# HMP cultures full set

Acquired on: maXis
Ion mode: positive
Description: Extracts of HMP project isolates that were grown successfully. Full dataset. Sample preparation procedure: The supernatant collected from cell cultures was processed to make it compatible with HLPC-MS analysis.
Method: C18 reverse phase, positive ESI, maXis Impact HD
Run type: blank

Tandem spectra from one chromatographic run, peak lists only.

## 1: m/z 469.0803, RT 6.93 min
151.0517 [7]
225.0378 [10]
290.9779 [5]
300.0582 [5]
303.0735 [6]
316.8524 [4]
359.2137 [5]
361.0216 [7]
387.2569 [5]
407.1930 [7]
421.1978 [5]
445.0073 [5]
467.1300 [4]
469.0841 [100]

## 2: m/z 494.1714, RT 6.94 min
91.0566 [16]
163.0560 [15]
207.0327 [32]
223.0622 [39]
225.0422 [42]
225.0824 [16]
237.0778 [100]
238.0745 [20]
239.0777 [18]
255.0879 [19]
281.0555 [15]
359.0270 [41]
361.0244 [17]
429.0866 [53]

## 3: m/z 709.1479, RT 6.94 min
223.0633 [4]
224.0632 [2]
225.0442 [1]
297.0822 [1]
299.0630 [2]
301.0600 [1]
355.0688 [2]
356.0692 [2]
357.0684 [2]
371.1010 [2]
372.1005 [1]
373.0991 [2]
430.0872 [1]
709.1479 [100]

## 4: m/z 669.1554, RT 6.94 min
223.0632 [32]
225.0418 [39]
266.9988 [15]
281.0519 [21]
283.0314 [12]
285.0081 [36]
297.0814 [20]
299.0602 [63]
300.0618 [14]
355.0691 [100]
356.0705 [32]
357.0658 [20]
371.1009 [54]
372.1011 [25]

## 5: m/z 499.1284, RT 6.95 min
189.0154 [6]
194.9737 [4]
208.0445 [5]
223.0670 [7]
227.0154 [4]
227.0344 [4]
241.0929 [4]
269.0024 [4]
283.0497 [4]
361.0356 [5]
381.2980 [5]
384.8724 [4]
432.0887 [4]
499.1280 [100]

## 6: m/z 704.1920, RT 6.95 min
207.0334 [19]
223.0633 [100]
225.0433 [91]
266.9975 [22]
281.0506 [22]
285.0106 [27]
297.0789 [26]
299.0615 [70]
300.0609 [22]
355.0693 [64]
356.0719 [26]
359.0297 [20]
371.0998 [76]
429.0904 [55]

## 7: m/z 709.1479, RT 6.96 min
223.0637 [4]
224.0675 [1]
225.0431 [2]
227.0408 [2]
299.0622 [3]
301.0610 [2]
355.0654 [2]
356.0688 [2]
357.0677 [3]
371.0990 [2]
372.0980 [2]
373.0935 [1]
431.0864 [2]
709.1473 [100]

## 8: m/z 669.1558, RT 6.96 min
223.0643 [30]
225.0429 [38]
266.9991 [23]
281.0517 [11]
285.0098 [31]
297.0797 [15]
299.0621 [52]
300.0623 [14]
355.0690 [100]
356.0703 [41]
357.0672 [20]
371.1008 [46]
372.1031 [22]
429.0863 [17]

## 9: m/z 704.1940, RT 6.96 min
207.0340 [29]
223.0650 [66]
224.0652 [39]
225.0449 [76]
226.0463 [23]
267.0001 [42]
281.0477 [29]
285.0088 [36]
297.0813 [31]
299.0627 [83]
355.0701 [100]
356.0693 [30]
371.1016 [83]
429.0908 [37]

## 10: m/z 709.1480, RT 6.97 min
223.0633 [2]
224.0679 [2]
225.0427 [2]
225.0648 [1]
285.0190 [1]
299.0699 [1]
300.0603 [1]
301.0626 [2]
356.0683 [1]
357.0710 [2]
371.0952 [1]
373.1015 [2]
431.0863 [2]
709.1487 [100]

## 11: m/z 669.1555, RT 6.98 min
223.0627 [33]
225.0425 [49]
266.9984 [36]
281.0496 [19]
285.0088 [50]
286.0063 [23]
299.0592 [63]
300.0635 [28]
301.0650 [20]
355.0690 [100]
356.0734 [49]
371.1025 [54]
372.1037 [29]
429.0909 [20]

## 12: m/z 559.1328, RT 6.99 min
162.9069 [6]
209.0135 [8]
209.8819 [6]
219.8710 [4]
225.0352 [6]
270.9807 [5]
286.0038 [4]
304.9834 [3]
337.0251 [4]
356.0911 [6]
357.0755 [4]
544.5671 [5]
557.1933 [14]
559.1314 [100]

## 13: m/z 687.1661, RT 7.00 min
223.0631 [53]
225.0429 [40]
281.0520 [13]
285.0096 [29]
297.0843 [15]
299.0620 [37]
355.0703 [100]
356.0707 [42]
357.0672 [16]
371.0999 [36]
372.1005 [13]
373.0952 [11]
429.0866 [18]
430.0902 [12]

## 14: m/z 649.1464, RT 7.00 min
149.0368 [2]
215.0268 [2]
223.0638 [2]
224.0643 [3]
226.0375 [3]
227.0469 [2]
273.8224 [2]
285.0304 [2]
298.0909 [2]
300.0673 [5]
357.0721 [3]
647.0681 [3]
647.1804 [4]
649.1464 [100]

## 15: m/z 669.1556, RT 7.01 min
223.0652 [45]
225.0425 [53]
267.0027 [29]
281.0529 [18]
285.0109 [58]
297.0833 [29]
299.0598 [98]
300.0576 [27]
355.0719 [100]
356.0736 [31]
371.1057 [31]
372.1012 [24]
373.0981 [21]
429.0854 [18]

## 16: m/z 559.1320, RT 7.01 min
110.0690 [7]
111.0808 [6]
111.1155 [10]
157.0077 [7]
157.8970 [7]
253.9216 [8]
300.0648 [8]
357.0693 [7]
373.1028 [7]
414.7239 [6]
415.0580 [8]
445.1366 [10]
557.0667 [7]
559.1291 [100]

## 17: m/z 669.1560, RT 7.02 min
223.0625 [35]
225.0430 [43]
267.0006 [16]
281.0493 [16]
285.0126 [25]
297.0812 [24]
299.0599 [46]
300.0635 [19]
301.0622 [10]
355.0688 [100]
356.0694 [25]
357.0625 [14]
371.0994 [46]
372.1025 [20]

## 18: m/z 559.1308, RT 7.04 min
101.0982 [6]
215.0895 [7]
225.0311 [5]
225.0478 [4]
226.0397 [6]
229.0168 [9]
269.9946 [6]
291.9044 [6]
295.9206 [4]
297.9322 [7]
357.0719 [8]
416.0515 [6]
471.7105 [5]
559.1336 [100]

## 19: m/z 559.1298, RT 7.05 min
159.0932 [3]
196.9517 [3]
225.0431 [2]
260.8824 [2]
298.0768 [3]
337.1826 [4]
360.0400 [3]
416.0360 [2]
497.2094 [2]
506.1169 [3]
531.5054 [2]
557.1245 [3]
557.2157 [3]
559.1329 [100]

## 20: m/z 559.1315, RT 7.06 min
168.0376 [3]
224.0654 [2]
226.0444 [5]
285.0087 [3]
300.0639 [3]
344.9910 [6]
348.8713 [3]
357.0644 [3]
372.1030 [3]
406.9926 [3]
537.4987 [2]
556.1268 [3]
557.1360 [6]
559.1332 [100]

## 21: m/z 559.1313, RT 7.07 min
107.9693 [4]
223.0605 [5]
225.0631 [5]
226.0630 [4]
267.0131 [5]
300.8108 [4]
304.9988 [4]
359.0342 [5]
391.1064 [4]
402.9599 [4]
403.9857 [4]
499.1213 [6]
557.1426 [5]
559.1326 [100]

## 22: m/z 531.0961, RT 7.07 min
133.0125 [11]
197.1012 [10]
199.1093 [11]
225.0407 [16]
237.0595 [15]
284.0515 [9]
294.7845 [10]
301.0582 [10]
313.1635 [9]
364.9513 [9]
366.7977 [8]
440.9772 [11]
528.1006 [10]
531.0959 [100]

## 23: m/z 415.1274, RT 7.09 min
91.0553 [13]
133.9768 [11]
193.1967 [6]
267.0042 [11]
268.9734 [10]
283.0396 [7]
285.0074 [27]
285.9944 [8]
286.0176 [9]
355.0711 [100]
356.0696 [35]
357.0715 [30]
359.0262 [12]
373.0557 [8]

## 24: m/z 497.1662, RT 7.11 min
91.0574 [2]
162.9071 [3]
168.0416 [3]
214.9497 [2]
215.9885 [2]
224.0632 [3]
268.9898 [3]
329.0964 [3]
358.0685 [3]
359.0132 [4]
379.1696 [2]
422.0140 [3]
477.8148 [3]
497.1670 [100]

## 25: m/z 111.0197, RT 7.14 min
78.9984 [6]
79.9949 [2]
84.9949 [2]
87.0064 [3]
88.0033 [33]
89.0012 [19]
92.9990 [3]
97.0087 [100]
98.0059 [12]
99.0050 [5]
100.0106 [7]
106.0151 [47]
107.0122 [11]
109.0209 [13]

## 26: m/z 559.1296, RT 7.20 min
163.1158 [3]
165.9250 [3]
184.0287 [3]
299.9046 [3]
300.9368 [4]
344.9733 [3]
363.0093 [3]
372.7104 [3]
377.9018 [3]
413.2766 [4]
527.1189 [3]
556.1611 [4]
557.1403 [12]
559.1303 [100]

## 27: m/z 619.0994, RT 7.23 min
75.0418 [3]
101.0675 [2]
173.0046 [2]
207.0324 [2]
225.0350 [3]
225.9315 [2]
240.8756 [2]
243.9370 [2]
393.9829 [2]
468.7526 [2]
474.1459 [2]
543.7336 [2]
617.1608 [7]
619.0977 [100]

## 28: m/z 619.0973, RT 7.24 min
194.1888 [2]
198.9690 [1]
242.9888 [1]
268.9567 [1]
285.0523 [2]
291.9363 [1]
360.0378 [2]
477.9932 [1]
565.0730 [1]
603.6807 [2]
604.4072 [1]
604.4414 [1]
617.1746 [2]
619.0965 [100]

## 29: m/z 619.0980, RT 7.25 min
133.9838 [2]
202.0418 [2]
231.9722 [2]
246.9527 [2]
256.8370 [2]
300.0678 [2]
309.9619 [2]
534.0596 [2]
540.0236 [2]
563.0729 [2]
563.1164 [2]
604.4514 [2]
617.4315 [2]
619.0970 [100]

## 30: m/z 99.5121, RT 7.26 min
83.9993 [10]
87.0043 [8]
88.0024 [38]
89.0065 [7]
97.0090 [100]

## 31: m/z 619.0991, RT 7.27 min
87.0388 [8]
98.0708 [5]
129.9292 [5]
210.9155 [7]
216.9246 [5]
244.9221 [5]
245.9410 [8]
247.9316 [5]
250.9156 [5]
344.9891 [5]
495.4398 [8]
616.1987 [6]
617.1797 [5]
619.0991 [100]

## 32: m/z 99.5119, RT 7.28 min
84.9938 [10]
87.0035 [13]
88.0043 [32]
89.0018 [12]
97.0098 [100]
98.0049 [36]

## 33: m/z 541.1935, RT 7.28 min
149.0434 [6]
223.0668 [9]
225.0483 [9]
282.2807 [9]
287.0022 [7]
300.0682 [7]
300.3098 [9]
326.9602 [8]
359.0421 [7]
371.1143 [8]
432.0824 [7]
538.1970 [13]
538.5279 [7]
541.1933 [100]

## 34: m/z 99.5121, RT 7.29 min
88.0054 [37]
97.0092 [100]
98.0056 [11]

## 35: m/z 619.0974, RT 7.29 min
75.0389 [3]
225.0511 [2]
229.9213 [2]
242.0815 [2]
349.9662 [2]
370.9595 [2]
382.8302 [1]
419.9867 [2]
452.9169 [2]
540.0115 [1]
562.3942 [2]
565.0519 [3]
565.0938 [2]
619.0956 [100]

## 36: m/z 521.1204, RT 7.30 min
91.0617 [14]
149.0453 [10]
207.0270 [11]
223.0650 [88]
224.0692 [25]
225.0412 [56]
226.0432 [12]
227.0297 [13]
281.0547 [10]
299.0618 [100]
300.0556 [12]
301.0555 [12]
360.0325 [10]
504.1149 [9]

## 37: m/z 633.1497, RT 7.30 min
223.0651 [1]
225.0529 [1]
226.0452 [1]
227.0407 [1]
268.9954 [1]
299.0657 [2]
301.0594 [1]
357.0676 [3]
361.0292 [1]
371.1010 [1]
372.1051 [1]
373.1042 [2]
374.0964 [1]
633.1497 [100]

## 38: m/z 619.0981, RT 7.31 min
80.9477 [2]
108.0862 [2]
190.9918 [2]
203.0019 [2]
208.0314 [2]
269.9964 [3]
326.9657 [2]
346.9636 [3]
357.0702 [2]
359.0501 [4]
371.7869 [2]
565.0757 [3]
616.2137 [2]
619.0992 [100]

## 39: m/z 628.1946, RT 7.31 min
207.0321 [21]
223.0646 [84]
225.0424 [83]
267.0008 [26]
281.0502 [27]
283.0334 [20]
285.0120 [51]
299.0612 [67]
355.0729 [100]
356.0671 [27]
359.0260 [22]
371.1021 [100]
372.1018 [29]
445.1210 [24]

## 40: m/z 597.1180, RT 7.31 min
167.0544 [32]
223.0659 [40]
225.0424 [86]
267.0020 [41]
297.0799 [35]
299.0625 [100]
344.9771 [42]
345.9759 [33]
355.0691 [56]
356.0670 [43]
357.0651 [95]
415.0325 [41]
474.9984 [58]
563.0669 [41]

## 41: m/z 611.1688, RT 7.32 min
207.0328 [21]
223.0628 [48]
225.0431 [68]
266.9995 [31]
268.9782 [15]
281.0518 [16]
285.0095 [54]
299.0610 [34]
355.0707 [100]
356.0703 [30]
359.0299 [16]
371.1017 [83]
372.1021 [24]
429.0893 [19]

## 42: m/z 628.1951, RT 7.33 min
207.0320 [27]
223.0633 [68]
225.0433 [89]
226.0425 [19]
266.9997 [27]
281.0524 [22]
285.0098 [52]
297.0829 [23]
299.0613 [71]
355.0699 [82]
356.0694 [27]
371.1013 [100]
372.1014 [33]
429.0885 [23]

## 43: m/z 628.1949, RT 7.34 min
207.0322 [25]
223.0633 [72]
225.0424 [78]
266.9991 [25]
281.0506 [21]
285.0095 [43]
297.0824 [22]
299.0610 [66]
300.0613 [18]
355.0698 [79]
356.0706 [26]
371.1011 [100]
372.1020 [33]
429.0880 [20]

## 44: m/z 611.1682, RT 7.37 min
207.0319 [17]
223.0638 [50]
225.0427 [58]
266.9990 [29]
285.0092 [52]
299.0618 [40]
355.0698 [100]
356.0698 [30]
357.0687 [17]
359.0281 [18]
371.1011 [100]
372.1015 [31]
373.0975 [19]
429.0881 [21]

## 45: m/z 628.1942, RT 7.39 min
207.0341 [14]
223.0627 [62]
225.0442 [50]
266.9998 [19]
285.0094 [28]
297.0815 [30]
299.0616 [47]
355.0700 [69]
356.0721 [23]
359.0272 [15]
371.1013 [100]
372.0999 [29]
373.0999 [23]
429.0889 [20]

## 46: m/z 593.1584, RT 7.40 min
147.0639 [17]
149.0477 [13]
239.0989 [24]
266.9999 [17]
281.0497 [17]
285.0113 [26]
286.0088 [13]
299.0579 [19]
326.9668 [12]
355.0675 [100]
356.0671 [58]
357.0651 [32]
415.0317 [12]
418.9962 [14]

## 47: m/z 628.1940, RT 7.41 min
223.0636 [49]
225.0431 [83]
281.0518 [16]
283.0305 [21]
285.0074 [21]
297.0816 [19]
299.0614 [56]
355.0688 [67]
357.0615 [17]
359.0318 [19]
371.1010 [100]
372.1008 [25]
373.0953 [20]
429.0883 [18]

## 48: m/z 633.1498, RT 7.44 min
191.0019 [1]
209.0128 [2]
223.0650 [2]
225.0453 [3]
227.0364 [3]
267.9998 [1]
285.0105 [2]
299.0610 [1]
355.0748 [2]
356.0696 [1]
372.1082 [2]
373.1001 [3]
374.1015 [2]
633.1489 [100]

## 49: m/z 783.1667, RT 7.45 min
190.1548 [4]
208.0219 [3]
223.0609 [4]
225.0371 [6]
225.0621 [4]
281.0509 [4]
299.0616 [8]
302.0760 [3]
355.0693 [6]
373.1093 [3]
430.0825 [3]
447.0922 [3]
780.2407 [3]
783.1625 [100]

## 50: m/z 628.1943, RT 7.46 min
91.0578 [30]
207.0315 [31]
224.0649 [27]
225.0389 [76]
226.0399 [21]
281.0514 [25]
283.0441 [21]
285.0079 [59]
299.0611 [76]
355.0724 [54]
356.0716 [32]
371.1033 [100]
372.1079 [22]
445.1222 [27]

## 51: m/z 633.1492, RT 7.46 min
167.0584 [2]
209.0297 [1]
225.0485 [2]
227.0430 [2]
249.9864 [1]
298.0854 [1]
299.0651 [1]
300.0656 [1]
301.0554 [2]
355.0612 [1]
357.0560 [2]
358.0629 [2]
372.0976 [2]
633.1498 [100]

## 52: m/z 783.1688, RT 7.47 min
87.9787 [5]
223.0640 [9]
239.1023 [5]
281.0535 [7]
299.0578 [11]
301.0561 [7]
356.0706 [6]
357.0728 [10]
360.9897 [6]
371.1036 [6]
454.1373 [6]
461.8584 [6]
780.5270 [5]
783.1628 [100]

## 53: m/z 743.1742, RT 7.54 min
223.0640 [22]
225.0426 [49]
266.9998 [30]
268.9770 [19]
281.0527 [16]
285.0101 [50]
299.0615 [45]
300.0623 [14]
355.0703 [100]
356.0709 [23]
371.1027 [82]
372.1013 [29]
373.0919 [11]
429.0865 [15]

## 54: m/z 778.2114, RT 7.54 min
207.0305 [28]
223.0638 [81]
224.0637 [31]
225.0423 [61]
266.9980 [24]
281.0506 [51]
285.0089 [39]
299.0602 [100]
300.0617 [35]
355.0676 [80]
359.0294 [39]
371.0996 [65]
372.1003 [27]
429.0891 [58]

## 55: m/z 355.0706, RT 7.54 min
91.0566 [23]
101.0583 [12]
147.0903 [12]
153.9651 [8]
222.9429 [10]
267.0146 [8]
268.9833 [19]
270.9724 [7]
285.0107 [38]
286.0113 [13]
305.0016 [8]
313.2931 [7]
331.3007 [16]
355.0689 [100]

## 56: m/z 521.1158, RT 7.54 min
191.0007 [9]
207.0327 [17]
209.0101 [13]
223.0635 [74]
224.0648 [12]
225.0429 [100]
226.0424 [15]
227.0226 [14]
266.9995 [6]
281.0500 [14]
283.0325 [5]
299.0605 [56]
300.0584 [8]
301.0603 [8]

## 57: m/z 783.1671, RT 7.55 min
223.0637 [4]
224.0650 [2]
225.0424 [3]
297.0819 [1]
299.0607 [3]
300.0604 [2]
355.0705 [2]
356.0688 [3]
371.1025 [2]
372.1017 [2]
373.1037 [2]
429.0879 [1]
431.0831 [2]
783.1668 [100]

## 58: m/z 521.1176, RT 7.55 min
191.0001 [9]
207.0321 [27]
208.0334 [6]
209.0112 [14]
223.0630 [100]
224.0643 [17]
225.0429 [96]
226.0433 [17]
227.0216 [10]
227.0411 [10]
281.0518 [15]
299.0621 [65]
300.0625 [14]
301.0595 [10]

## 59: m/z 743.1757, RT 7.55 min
149.0450 [15]
223.0620 [27]
225.0411 [39]
267.0002 [18]
285.0116 [54]
286.0094 [15]
299.0631 [33]
300.0645 [16]
355.0687 [77]
356.0673 [19]
371.0995 [100]
372.0997 [34]
373.0937 [21]
429.0876 [17]

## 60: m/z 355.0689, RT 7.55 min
91.0555 [11]
127.0910 [11]
145.1015 [9]
207.0007 [10]
250.9658 [9]
267.9930 [10]
270.9841 [13]
285.0102 [81]
286.0072 [34]
287.0088 [13]
303.0163 [15]
330.8237 [10]
331.2986 [12]
355.0673 [100]

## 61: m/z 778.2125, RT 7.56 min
223.0632 [93]
224.0652 [28]
225.0419 [71]
266.9985 [29]
281.0496 [32]
285.0145 [41]
297.0822 [28]
299.0617 [100]
355.0686 [59]
356.0724 [19]
371.0987 [86]
372.1041 [23]
429.0859 [33]
430.0905 [24]

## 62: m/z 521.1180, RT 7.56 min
191.0011 [10]
207.0319 [22]
209.0110 [16]
223.0632 [100]
224.0638 [18]
225.0433 [72]
226.0431 [13]
227.0256 [8]
227.0340 [8]
266.9995 [7]
281.0515 [12]
299.0616 [54]
300.0628 [14]
301.0598 [7]

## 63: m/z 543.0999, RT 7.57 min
208.0372 [1]
209.0101 [1]
223.0621 [3]
224.0659 [2]
225.0616 [4]
226.0398 [1]
226.0627 [1]
227.0416 [2]
298.0788 [1]
299.0601 [1]
301.0594 [2]
302.0668 [1]
377.9816 [1]
543.1001 [100]

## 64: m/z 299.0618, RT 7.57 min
209.0074 [16]
223.0325 [12]
225.0385 [15]
248.9839 [8]
265.0122 [7]
266.9985 [55]
268.9943 [12]
274.8081 [6]
280.2708 [7]
281.0522 [31]
283.0292 [25]
285.0257 [20]
289.0410 [12]
299.0615 [100]

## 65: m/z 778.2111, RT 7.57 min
223.0633 [90]
225.0434 [75]
267.0016 [25]
281.0503 [50]
285.0091 [59]
297.0829 [26]
299.0624 [96]
300.0645 [23]
355.0688 [100]
356.0682 [48]
359.0304 [26]
371.1014 [64]
372.1012 [24]
373.0826 [24]

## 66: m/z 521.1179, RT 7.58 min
191.0000 [7]
207.0320 [12]
209.0114 [7]
223.0633 [100]
224.0638 [19]
225.0431 [49]
226.0430 [10]
227.0235 [8]
281.0500 [11]
283.0288 [3]
297.0827 [5]
299.0614 [57]
300.0623 [14]
301.0598 [7]

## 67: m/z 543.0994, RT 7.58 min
208.0292 [1]
209.0289 [2]
223.0635 [2]
225.0449 [5]
226.0502 [1]
227.0392 [4]
280.0462 [1]
282.2964 [1]
283.0639 [1]
283.7455 [1]
290.0323 [1]
299.0602 [3]
301.0624 [5]
543.1009 [100]

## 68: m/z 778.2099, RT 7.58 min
223.0628 [100]
225.0444 [78]
267.0007 [30]
281.0484 [30]
285.0091 [62]
297.0819 [29]
299.0606 [79]
355.0686 [98]
356.0723 [60]
357.0674 [31]
359.0308 [40]
371.1036 [71]
372.0988 [39]
429.0869 [27]

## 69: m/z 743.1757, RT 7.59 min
149.0443 [14]
223.0659 [22]
225.0446 [30]
266.9990 [38]
281.0529 [20]
285.0106 [47]
299.0617 [31]
355.0705 [76]
356.0677 [28]
357.0672 [18]
371.1023 [100]
372.1007 [35]
373.0986 [21]
429.0897 [14]

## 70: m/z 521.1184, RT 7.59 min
149.0444 [12]
167.0543 [12]
207.0318 [16]
209.0112 [13]
223.0636 [100]
224.0629 [18]
225.0436 [53]
226.0423 [10]
281.0500 [18]
297.0808 [9]
299.0613 [87]
300.0632 [19]
301.0602 [11]
415.0354 [12]

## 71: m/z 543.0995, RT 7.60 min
209.0293 [2]
223.0636 [4]
224.0635 [2]
225.0352 [3]
225.0606 [3]
226.0410 [2]
232.1429 [1]
267.0020 [2]
299.0665 [1]
300.0571 [1]
301.0691 [2]
359.0428 [1]
505.0884 [2]
543.0989 [100]

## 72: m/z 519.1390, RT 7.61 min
147.0641 [10]
149.0457 [28]
167.0549 [31]
223.0628 [22]
225.0425 [26]
239.0942 [9]
266.9989 [13]
281.0518 [19]
283.0306 [10]
299.0617 [100]
300.0625 [25]
344.9755 [17]
359.0295 [12]
415.0373 [29]

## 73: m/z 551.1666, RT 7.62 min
149.0441 [21]
167.0558 [31]
223.0630 [26]
225.0437 [37]
237.0788 [65]
266.9994 [19]
281.0515 [30]
285.0097 [34]
299.0602 [100]
300.0639 [21]
301.0575 [18]
355.0693 [58]
371.0994 [39]
415.0345 [31]

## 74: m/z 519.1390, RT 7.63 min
149.0441 [26]
167.0550 [30]
223.0634 [41]
225.0428 [35]
266.9998 [10]
281.0507 [19]
283.0324 [13]
299.0614 [100]
300.0616 [26]
301.0594 [13]
344.9762 [16]
359.0289 [12]
415.0363 [26]
416.0353 [9]

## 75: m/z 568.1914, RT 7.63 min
167.0555 [13]
223.0627 [32]
225.0430 [49]
237.0793 [100]
238.0805 [19]
281.0538 [17]
283.0320 [17]
285.0105 [23]
297.0832 [19]
299.0611 [74]
300.0624 [21]
355.0697 [36]
356.0700 [14]
371.1000 [40]

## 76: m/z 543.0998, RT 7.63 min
149.0455 [2]
207.0281 [2]
223.0631 [6]
224.0646 [3]
225.0489 [3]
226.0461 [2]
227.0310 [1]
228.0467 [2]
282.0420 [2]
299.0774 [3]
300.0583 [3]
301.0620 [3]
302.0604 [2]
543.1006 [100]

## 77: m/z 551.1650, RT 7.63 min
149.0446 [36]
167.0542 [48]
207.0298 [26]
223.0636 [30]
225.0427 [46]
237.0789 [97]
238.0791 [26]
267.0000 [27]
281.0487 [25]
285.0064 [38]
299.0634 [100]
355.0692 [73]
371.0990 [52]
415.0353 [29]

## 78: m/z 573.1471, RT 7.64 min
224.0674 [1]
225.0650 [1]
227.0584 [1]
237.0789 [4]
238.0810 [2]
239.0779 [2]
269.0020 [1]
299.0700 [1]
301.0598 [3]
355.0682 [2]
357.0730 [1]
373.0930 [1]
571.1722 [1]
573.1479 [100]

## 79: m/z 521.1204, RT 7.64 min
147.0670 [12]
149.0431 [28]
167.0546 [15]
207.0319 [15]
209.0127 [14]
223.0626 [81]
224.0610 [12]
225.0441 [57]
281.0522 [26]
283.0290 [17]
299.0621 [100]
300.0612 [30]
344.9745 [12]
415.0362 [12]

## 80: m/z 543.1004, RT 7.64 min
88.0803 [1]
189.0188 [1]
223.0654 [2]
225.0641 [3]
226.0460 [4]
299.0587 [2]
301.0565 [3]
302.0592 [1]
358.0764 [1]
361.0117 [1]
415.0396 [2]
540.2067 [2]
541.1507 [2]
543.0998 [100]

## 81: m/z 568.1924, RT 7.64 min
147.0652 [16]
149.0454 [14]
223.0610 [25]
225.0449 [25]
237.0796 [86]
238.0770 [14]
281.0529 [27]
297.0750 [14]
299.0610 [100]
300.0614 [15]
355.0697 [33]
359.0309 [13]
371.0996 [31]
416.0396 [14]

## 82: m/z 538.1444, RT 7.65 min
167.0545 [15]
207.0330 [22]
223.0622 [46]
225.0409 [100]
226.0432 [20]
267.0092 [14]
282.0560 [15]
282.2799 [58]
297.0873 [14]
299.0616 [97]
299.2998 [28]
300.0601 [21]
301.0592 [14]
418.9910 [14]

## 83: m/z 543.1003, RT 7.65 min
155.0690 [4]
162.9045 [3]
193.0037 [3]
223.0653 [5]
225.0621 [8]
226.0368 [3]
240.0912 [3]
250.9823 [2]
299.0695 [4]
301.0547 [6]
346.9644 [3]
540.5515 [3]
541.1194 [3]
543.1014 [100]

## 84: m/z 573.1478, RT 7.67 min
149.0429 [10]
167.0527 [10]
208.0346 [9]
209.0216 [12]
293.2569 [9]
346.8478 [10]
348.9726 [11]
373.0964 [16]
426.1549 [11]
467.0737 [12]
536.9985 [26]
570.1688 [11]
571.1823 [22]
573.1478 [100]

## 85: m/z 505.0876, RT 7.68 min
91.0575 [16]
92.0548 [13]
149.0436 [26]
167.0565 [20]
168.0567 [14]
344.9783 [15]
400.9839 [44]
401.9757 [14]
402.9812 [16]
415.0296 [12]
418.9951 [100]
419.9977 [36]
420.9931 [17]
489.0540 [19]

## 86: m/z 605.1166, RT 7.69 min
107.9663 [9]
149.0395 [10]
167.0566 [8]
205.0190 [8]
225.0533 [14]
271.0224 [9]
341.0323 [9]
384.7655 [9]
429.0976 [12]
540.8108 [8]
602.1570 [8]
603.0626 [9]
603.4207 [12]
605.1140 [100]

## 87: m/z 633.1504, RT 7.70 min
107.9663 [2]
197.0780 [2]
223.0612 [2]
299.0609 [4]
355.0729 [3]
357.0648 [2]
447.1165 [2]
490.0616 [3]
523.2629 [2]
574.1431 [2]
630.2144 [3]
631.1429 [4]
631.2099 [6]
633.1492 [100]

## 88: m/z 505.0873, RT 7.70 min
82.9433 [18]
91.0570 [30]
140.0661 [20]
149.0415 [21]
167.0580 [27]
299.0754 [19]
344.9752 [50]
386.9499 [24]
400.9815 [46]
401.9904 [23]
402.9603 [28]
415.0377 [46]
418.9921 [100]
419.9984 [30]

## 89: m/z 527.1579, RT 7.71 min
146.0241 [2]
149.0397 [3]
189.0224 [4]
199.0823 [3]
210.0288 [2]
215.9929 [5]
299.0741 [2]
386.9638 [3]
431.0798 [2]
464.1678 [2]
469.1390 [3]
524.1716 [4]
525.1999 [9]
527.1577 [100]

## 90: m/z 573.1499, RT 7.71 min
80.9472 [6]
98.9175 [6]
227.0322 [9]
283.0560 [5]
286.0085 [7]
305.0784 [5]
312.8090 [5]
327.8550 [8]
362.0244 [7]
371.1036 [8]
413.1463 [5]
461.2962 [6]
571.1860 [63]
573.1517 [100]

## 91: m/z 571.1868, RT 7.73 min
149.0516 [3]
167.0564 [3]
225.0417 [5]
237.0754 [2]
299.0594 [3]
301.0544 [2]
355.0707 [2]
359.0490 [3]
361.0310 [2]
371.1021 [5]
430.0786 [4]
431.0905 [8]
432.0774 [3]
571.1851 [100]
